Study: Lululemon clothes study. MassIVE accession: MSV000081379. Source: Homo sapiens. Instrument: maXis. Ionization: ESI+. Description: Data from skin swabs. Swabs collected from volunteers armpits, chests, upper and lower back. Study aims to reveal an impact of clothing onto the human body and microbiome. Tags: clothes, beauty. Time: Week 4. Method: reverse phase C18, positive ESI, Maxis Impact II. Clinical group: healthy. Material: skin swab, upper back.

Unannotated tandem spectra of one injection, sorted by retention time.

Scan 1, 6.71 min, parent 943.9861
Mass	Int.
943.9764	999
611.7095	256
653.9200	232
251.1805	216
255.1381	216
345.1742	216
528.0201	192
906.6530	176
604.4856	168
901.4736	168
459.5194	152
460.7711	152
305.1703	144
587.1517	144
672.6191	144
812.6243	144
875.0740	144
927.7982	144
622.9015	136
835.6230	136
235.0242	80
441.3629	48
867.5322	48

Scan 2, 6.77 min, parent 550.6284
Mass	Int.
550.6327	999
516.7841	218
529.1301	175
544.3831	175
277.0690	158
530.9687	158
299.3549	153
361.9123	136
537.9852	131
217.8804	126
298.3359	120
471.7986	120
490.7896	115
119.9464	109
350.9268	109
382.4375	104
527.9947	104
248.7854	93
282.2610	93
548.7875	82
133.9722	71
498.7274	71
494.6575	65
532.0155	44
426.1560	33

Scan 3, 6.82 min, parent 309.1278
Mass	Int.
309.1303	999
203.8761	101
121.0982	98
239.1130	98
121.0610	92
274.8748	89
270.8877	76
290.9583	76
293.1875	76
272.8020	73
220.9032	66
250.8400	60
218.8597	54
301.9992	32

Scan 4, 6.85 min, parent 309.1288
Mass	Int.
309.1276	999
194.9285	77
123.0676	75
251.1209	72
307.2338	69
170.9969	66
264.8646	66
307.1814	63
157.0813	57
210.8503	57
248.8853	55
289.9267	55
252.9515	43
211.1714	32

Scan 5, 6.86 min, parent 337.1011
Mass	Int.
337.1030	999
236.8262	181
319.2842	181
298.1804	134
297.9810	123
244.0394	117
278.8280	88

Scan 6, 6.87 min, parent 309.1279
Mass	Int.
309.1307	999
307.2719	116
306.9090	105
139.0767	92
291.9067	85
205.0892	75
223.1167	51
230.8694	51
127.0134	48
280.8867	44
301.8018	27

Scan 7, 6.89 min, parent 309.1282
Mass	Int.
309.1276	999
115.0742	206
254.8750	200
159.0194	186
181.0870	186
258.8646	180
236.8758	166
230.8458	153
274.8292	140
249.1497	133
237.1976	113

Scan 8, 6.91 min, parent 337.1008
Mass	Int.
249.0994	999
299.0653	965
319.8436	379
159.1173	207

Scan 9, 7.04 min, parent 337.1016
Mass	Int.
337.1040	999
243.0234	135
284.8360	130
158.9841	100
173.0893	100
335.1081	100
292.1557	95
197.8479	60

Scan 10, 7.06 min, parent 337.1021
Mass	Int.
337.1034	999
319.2026	150
217.0842	105
172.9819	83
334.7545	45

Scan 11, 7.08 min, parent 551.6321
Mass	Int.
425.1652	999
475.2692	965
494.7100	932
291.2203	866
232.9229	832
322.9888	732
455.0449	732
351.0494	666
523.7697	666
484.8159	632
549.6034	632
328.8743	599
298.3456	566
383.8052	566
548.0312	566
346.7864	533
395.2226	500
535.1198	500
538.2801	500
277.2112	433
349.2607	433
434.6622	366
417.4072	200

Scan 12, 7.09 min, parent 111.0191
Mass	Int.
88.0207	999
106.0161	756
98.9509	621
100.0136	621
99.9539	486

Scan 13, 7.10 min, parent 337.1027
Mass	Int.
337.1035	999
297.0090	285
323.2428	255
83.0284	203
199.0288	188
242.8464	188
268.1189	173
128.0053	158
300.7721	150
316.8585	143
277.1315	90

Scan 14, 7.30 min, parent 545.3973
Mass	Int.
294.2259	999
239.8150	963
308.9438	500
261.1061	428
484.7552	428
408.3036	321

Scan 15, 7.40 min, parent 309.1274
Mass	Int.
309.1286	999
307.1530	132
248.1252	124
288.0743	106
291.1957	83
293.2144	72
129.1612	23

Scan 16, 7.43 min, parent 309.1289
Mass	Int.
309.1295	999
307.1155	213
179.0080	206
307.1550	174
264.8584	168
272.8913	168
270.8423	161
240.9046	142
254.8780	122
207.8710	90
307.2690	84
209.1507	52
153.0740	39

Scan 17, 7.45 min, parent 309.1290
Mass	Int.
309.1307	999
264.8843	164
291.2441	156

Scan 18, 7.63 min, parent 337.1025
Mass	Int.
337.1030	999
319.2836	104
332.2333	94
242.8489	90
335.1837	90

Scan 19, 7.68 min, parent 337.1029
Mass	Int.
337.1039	999
173.1575	158
297.0848	145
276.1811	138
335.2321	124
139.8672	41

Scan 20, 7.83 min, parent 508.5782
Mass	Int.
508.5835	999
284.3154	312
270.3069	259
298.3450	241
263.9056	214
285.3396	214
253.2520	187
299.3502	178
339.1036	178
229.0060	170
337.1006	170
487.2688	170
271.1071	161
493.3984	152
455.7278	125
216.0022	107
194.0284	54
493.2524	54

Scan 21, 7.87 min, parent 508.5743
Mass	Int.
508.5807	999
205.1038	268
188.9802	260
284.2884	260
256.2947	227
402.6967	227
495.1973	203
267.1645	195
478.7618	154
256.2533	138
177.1053	106
323.7660	97

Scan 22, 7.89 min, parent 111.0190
Mass	Int.
98.9607	999
100.0134	999
97.0091	833

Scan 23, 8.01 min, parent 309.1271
Mass	Int.
309.1302	999
258.8426	161
307.1197	161
198.9424	155
169.1199	126
292.8205	120
290.2838	90
166.0007	54

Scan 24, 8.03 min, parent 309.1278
Mass	Int.
309.1301	999
242.1429	206
307.1438	154
218.8673	125
151.0972	118
243.8783	110

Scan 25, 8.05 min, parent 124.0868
Mass	Int.
124.0858	999
102.5085	225

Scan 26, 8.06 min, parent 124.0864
Mass	Int.
124.0880	999
107.0582	272

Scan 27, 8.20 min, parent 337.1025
Mass	Int.
337.1027	999
335.1772	248
278.8681	232
268.9674	168
262.8333	136

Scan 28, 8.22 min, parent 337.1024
Mass	Int.
337.1032	999
290.8531	315
335.2171	306
123.1184	261
289.2184	252
239.1672	198

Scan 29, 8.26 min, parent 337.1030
Mass	Int.
337.1034	999
278.2430	158
258.8641	101
275.0169	93

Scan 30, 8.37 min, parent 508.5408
Mass	Int.
508.5428	999
194.9955	112
190.9070	99
117.0889	82
256.2625	82
285.2899	82
231.1846	79
257.2617	76
506.3697	76
343.7742	69
207.1080	63
284.3287	63
505.2903	63
298.3114	59
334.3867	59
255.2310	56
506.4772	56
408.7860	49
284.2851	43
490.7227	43

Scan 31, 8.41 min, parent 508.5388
Mass	Int.
249.2062	999
215.1433	860
239.2323	749
256.2630	749
312.3271	749
139.1146	722
282.8332	666
284.2936	583
284.2651	500
392.1053	500
366.2476	472
490.6700	472
490.7494	416
491.3098	361
505.6935	305

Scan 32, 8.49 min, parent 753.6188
Mass	Int.
753.6198	999
117.0894	251
115.0752	235
751.6100	227
621.4172	211
175.1321	203
215.1639	179
284.2687	171
388.2820	171
97.0997	163
185.1157	163
331.2111	163
215.1406	159
458.4376	159
496.3465	159
505.3331	159
158.1317	155
270.7181	155
291.2137	151
389.2539	151
492.8344	143
554.3736	143
695.9855	143
166.1211	139
438.2940	139
525.3575	139
101.1001	135
302.1904	131
99.0793	127
117.1084	127
409.2537	127
428.3377	127
612.4119	127
737.5085	127
275.2191	123
525.8462	123

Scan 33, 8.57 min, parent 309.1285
Mass	Int.
309.1291	999
113.0600	152
259.8651	110
264.9005	102
307.1363	89
242.8496	85
293.1061	76

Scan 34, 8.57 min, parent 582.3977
Mass	Int.
582.4009	999
301.2076	336
568.9355	311
243.1818	277
173.1511	252
561.3890	252
571.7082	252
264.2300	235
243.1414	218
475.8294	218
115.1126	201
295.2580	193
400.7409	193
284.2817	176
550.4161	176
579.8892	176
543.3976	160
250.2352	151
301.7194	151
486.3386	151

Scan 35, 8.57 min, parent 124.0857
Mass	Int.
124.0866	999
123.1053	270
124.2126	69
124.4591	44

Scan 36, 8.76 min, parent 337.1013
Mass	Int.
337.1044	999
187.1508	230
206.2009	189
190.9018	154
185.8780	106
135.9921	35

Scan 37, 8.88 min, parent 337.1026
Mass	Int.
337.1053	999
319.2791	224
319.2202	161
267.1122	147
171.1037	140
185.0313	42

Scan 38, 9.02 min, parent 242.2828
Mass	Int.
242.2839	999
225.1564	166

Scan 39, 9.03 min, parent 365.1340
Mass	Int.
365.1352	999
311.9715	213
309.1604	204
151.0969	185
180.8779	185
252.8789	185
363.2124	157
181.9132	120

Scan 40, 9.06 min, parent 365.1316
Mass	Int.
265.1433	999
299.0854	843
243.0977	718
150.1265	624
236.0545	624
363.2158	593
190.9012	468
349.3533	375
